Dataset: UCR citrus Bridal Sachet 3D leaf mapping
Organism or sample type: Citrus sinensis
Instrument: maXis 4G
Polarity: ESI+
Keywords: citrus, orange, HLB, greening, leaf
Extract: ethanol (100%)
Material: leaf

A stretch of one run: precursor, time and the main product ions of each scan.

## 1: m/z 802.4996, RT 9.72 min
87.045 4
185.077 4
243.120 5
247.762 6
288.929 5
306.240 5
687.474 6
733.439 5
743.113 5
781.525 7
798.552 23
799.541 7
800.043 7
802.503 100

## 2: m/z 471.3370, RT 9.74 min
80.051 16
121.067 12
133.084 33
149.134 14
177.126 14
199.120 37
221.139 17
221.164 15
233.193 37
277.210 28
359.207 100
360.214 13
365.203 16
469.308 25

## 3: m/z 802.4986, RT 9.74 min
89.057 3
107.965 3
215.089 5
227.126 4
245.103 3
375.222 3
376.215 3
391.191 4
463.249 4
729.408 5
782.530 4
798.547 11
799.535 6
802.500 100

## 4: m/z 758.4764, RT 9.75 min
155.065 5
171.061 4
185.085 3
199.093 4
248.104 3
272.157 3
435.227 6
507.290 4
525.325 3
701.176 3
737.504 3
754.516 5
754.555 5
758.478 100

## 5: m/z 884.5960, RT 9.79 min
89.054 8
121.063 4
133.082 11
191.104 5
233.189 14
255.142 5
277.215 7
366.878 4
595.326 4
735.855 4
761.512 5
867.586 13
868.573 4
884.596 100

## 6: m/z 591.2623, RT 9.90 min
268.086 9
307.000 9
317.906 11
430.216 9
459.228 16
473.220 11
487.252 13
488.240 11
489.261 9
505.297 12
531.240 17
532.252 11
588.346 12
591.260 100

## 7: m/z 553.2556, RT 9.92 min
162.906 22
221.089 29
252.162 14
327.072 14
348.234 18
437.254 13
520.812 19
523.165 13
536.999 17
545.954 14
550.304 28
550.648 16
551.325 94
553.258 100

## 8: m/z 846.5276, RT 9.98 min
89.064 6
171.060 5
199.091 6
243.121 8
287.149 7
293.214 5
313.275 8
347.155 5
640.211 5
640.975 5
831.322 5
842.579 13
843.584 8
846.522 100

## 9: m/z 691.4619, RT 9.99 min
89.055 40
121.064 16
131.070 31
133.064 14
133.083 100
163.109 15
177.114 27
233.185 27
234.199 15
237.135 14
277.220 36
278.219 22
579.341 15
691.468 68

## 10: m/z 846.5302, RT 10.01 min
89.057 5
120.088 5
166.098 6
375.188 5
408.791 5
435.207 5
523.272 8
618.795 6
752.930 5
825.559 6
842.582 23
843.591 11
844.349 5
846.529 100

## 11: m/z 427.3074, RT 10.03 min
89.055 20
107.066 9
121.064 28
150.065 12
165.091 12
272.140 10
277.221 12
288.927 10
301.071 11
304.057 18
315.182 100
316.186 10
364.713 10
427.310 59

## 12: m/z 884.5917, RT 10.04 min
89.055 8
121.064 8
165.092 11
177.113 17
231.180 8
233.192 34
275.261 10
277.220 21
441.283 10
624.108 8
626.431 8
854.618 8
868.584 10
884.589 100

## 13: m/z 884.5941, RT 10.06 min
89.056 15
133.092 15
135.080 11
135.116 11
184.917 9
233.185 7
234.193 14
277.230 10
278.219 14
445.203 9
574.342 7
867.601 10
868.559 9
884.590 100

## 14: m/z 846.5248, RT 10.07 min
96.960 10
133.084 17
232.091 11
233.193 9
234.204 6
278.254 5
605.262 5
717.439 5
807.995 12
826.530 7
842.569 20
843.581 14
844.565 8
846.520 100

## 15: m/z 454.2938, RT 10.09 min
87.040 78
113.117 49
131.061 43
217.121 42
230.146 46
232.131 71
254.132 43
260.174 70
282.199 42
304.199 41
389.725 52
443.275 46
451.292 100
452.299 43

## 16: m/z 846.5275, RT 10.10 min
287.149 7
295.188 6
313.214 7
331.210 25
361.244 5
523.268 7
551.437 21
807.995 7
825.532 7
842.524 7
842.587 15
843.623 7
844.592 8
846.529 100

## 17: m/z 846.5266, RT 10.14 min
131.067 5
183.094 6
199.096 7
201.088 5
243.115 7
287.140 7
297.201 7
313.216 6
714.448 8
807.982 8
842.572 16
843.581 11
844.599 6
846.526 100

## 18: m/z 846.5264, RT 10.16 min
89.056 10
133.084 8
419.234 6
421.223 6
447.042 8
466.766 6
523.247 6
533.430 6
663.229 6
675.944 6
808.011 13
842.586 15
843.565 15
846.532 100

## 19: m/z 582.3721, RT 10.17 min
155.070 2
171.065 4
177.117 2
215.099 2
227.129 3
243.120 4
259.119 3
303.158 3
323.727 2
332.168 2
509.281 2
563.342 2
579.392 4
582.372 100

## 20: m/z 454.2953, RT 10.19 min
107.068 76
121.063 41
191.118 51
210.120 31
232.133 31
233.188 54
276.158 32
298.166 41
370.237 34
389.221 52
443.312 30
445.276 70
445.774 36
451.293 100

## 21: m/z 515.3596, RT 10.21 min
89.060 18
121.063 23
133.082 45
149.096 19
178.930 16
209.118 15
233.188 45
265.165 12
277.217 39
321.244 29
403.238 49
455.265 21
511.338 15
515.362 100

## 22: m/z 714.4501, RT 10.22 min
101.057 3
150.059 3
215.092 3
216.099 4
234.198 5
243.117 4
259.117 3
277.257 3
375.202 6
479.256 5
694.483 4
710.513 3
711.508 4
714.451 100

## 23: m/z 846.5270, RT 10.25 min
232.093 11
291.149 6
331.177 5
375.234 7
391.191 7
419.228 9
523.271 6
613.340 7
702.039 5
778.466 5
808.008 7
810.356 5
842.571 12
846.532 100

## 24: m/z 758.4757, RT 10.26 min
155.066 3
227.127 3
271.160 2
277.230 2
331.169 5
375.191 3
391.191 3
478.788 3
507.277 6
524.277 2
754.536 5
755.510 5
756.522 2
758.474 100

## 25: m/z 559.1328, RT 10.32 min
223.064 12
225.044 12
225.060 10
227.041 7
287.010 7
299.065 6
300.065 8
301.061 8
357.069 7
371.103 6
372.102 6
373.101 21
374.101 6
559.134 100

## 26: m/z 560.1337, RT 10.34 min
133.083 11
165.087 5
223.065 5
224.061 5
225.048 9
227.041 5
275.203 5
277.216 4
298.081 6
300.065 5
357.068 10
373.099 8
374.098 16
560.134 100

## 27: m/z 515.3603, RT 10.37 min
131.062 17
133.085 81
165.090 17
177.110 28
178.112 18
233.178 19
277.218 35
304.230 15
321.246 19
359.182 20
403.238 58
404.236 17
428.306 16
515.363 100

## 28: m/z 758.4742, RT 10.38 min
119.052 2
171.067 2
233.179 2
243.002 2
257.153 2
259.128 2
267.174 2
273.143 2
435.221 2
436.243 2
551.291 2
754.506 6
755.530 4
758.479 100

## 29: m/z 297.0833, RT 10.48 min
213.014 14
225.049 33
228.028 15
229.003 15
248.986 13
265.016 15
266.998 90
268.996 25
281.055 49
282.052 18
283.034 100
284.029 46
285.027 17
297.087 13

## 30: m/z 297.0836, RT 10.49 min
209.010 24
225.042 28
227.018 17
227.048 19
248.991 20
251.240 15
265.031 20
266.023 24
267.000 100
268.995 27
281.045 32
282.058 16
283.033 48
285.031 16
